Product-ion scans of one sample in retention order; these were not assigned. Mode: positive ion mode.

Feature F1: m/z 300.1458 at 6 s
over 20%: m/z 93.0559; 106.0665; 147.0266; 119.0020
5 to 20%: m/z 157.0628; 67.0402; 106.1113; 90.9675; 93.1169; 252.0799; 147.0814; 168.0506; 119.0329
up to 5%: m/z 75.0487; 240.1346; 200.8370; 45.0345; 220.0728

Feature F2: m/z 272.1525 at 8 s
over 20%: m/z 43.0184; 120.0824; 228.1265; 107.0625; 172.0672; 132.0616; 148.0827; 42.0373
5 to 20%: m/z 148.1307; 227.1667; 160.1603; 105.0528; 69.0181; 125.1218; 163.8698; 227.1328; 124.0931; 84.8821

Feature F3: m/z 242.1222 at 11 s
over 20%: m/z 106.0601; 81.0433; 93.0576; 79.0495; 135.0861
5 to 20%: m/z 81.0879; 106.1060; 242.1234; 52.0617; 91.9893; 187.0794; 198.9933; 211.2079

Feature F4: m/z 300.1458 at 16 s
over 20%: m/z 106.0678; 210.1843
5 to 20%: m/z 59.0291; 104.9849; 284.0864; 93.0592; 106.1178; 282.0813; 271.0303; 282.1216; 62.9568; 173.0693; 168.1179; 208.1804; 297.0864; 132.8748; 77.0642; 238.9256

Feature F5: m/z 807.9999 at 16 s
over 20%: m/z 808.0035; 158.1517
5 to 20%: m/z 704.4612; 321.2797; 180.8087; 637.3938; 752.3884; 240.2859; 85.1152; 254.8993; 311.8167; 507.9810; 485.1225; 691.2148; 639.6754; 241.0601; 473.4902; 413.2220

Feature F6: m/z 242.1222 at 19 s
over 20%: m/z 106.0628; 160.0874; 62.9896; 78.9867; 78.0352
5 to 20%: m/z 63.0070; 150.0459; 115.0582; 174.0910; 93.0555; 204.0244; 235.7753

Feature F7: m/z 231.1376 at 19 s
over 20%: m/z 107.0620; 161.0576
5 to 20%: m/z 102.0345; 130.0414; 172.0846; 127.9032; 42.0408; 193.8895; 176.9981; 69.9069; 42.0296

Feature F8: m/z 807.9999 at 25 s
over 20%: m/z 808.0103
5 to 20%: m/z 552.8171; 649.9530; 219.7426; 618.8242; 740.0255; 602.3068; 225.9916; 507.2437; 409.8894; 198.0788; 735.3915; 199.9507; 356.9242; 463.0749; 258.7915; 336.7193; 633.7768

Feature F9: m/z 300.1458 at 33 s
over 20%: m/z 106.0667; 93.0647; 208.0505; 300.1499
5 to 20%: m/z 45.0324; 163.0249; 108.9715; 43.0225; 187.0406; 108.0796; 172.1083; 106.1416; 115.0559; 108.0991
up to 5%: m/z 218.7881; 165.8091; 267.0733; 201.1466

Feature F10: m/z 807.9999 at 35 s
over 20%: m/z 358.8692; 268.2722; 94.1228; 506.1334; 446.1861; 734.9702; 639.1815; 256.7828; 174.8496; 647.2227; 601.9399; 519.2018; 805.2958; 397.2669; 218.1772; 454.9395; 366.7466; 576.3441

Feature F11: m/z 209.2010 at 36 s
over 20%: m/z 55.0553; 45.0458
5 to 20%: m/z 77.0349; 55.0799; 120.8919; 144.1855; 202.0273; 143.9210; 150.0665; 156.0175; 80.0010; 164.9390; 185.0348; 66.9467; 115.9942

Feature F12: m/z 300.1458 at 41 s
over 20%: m/z 106.0642; 121.0073; 93.0573; 69.0679
5 to 20%: m/z 184.2388; 108.9828; 173.0693; 208.0733; 127.0473; 93.0835; 121.0289; 251.8458; 262.9872; 94.0113; 295.0876; 106.1180; 210.1078; 107.8777

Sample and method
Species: Rattus norvegicus
Group: pooled sample per diet group
Material: plasma
Method: lipidomics CSH MS/MS positive
Treatment: resistant starch (high-amylose starch)
Project: Metabolomics Workbench ST000343 - GNPS - Modification of metabolites by gut microbiota in response to diet
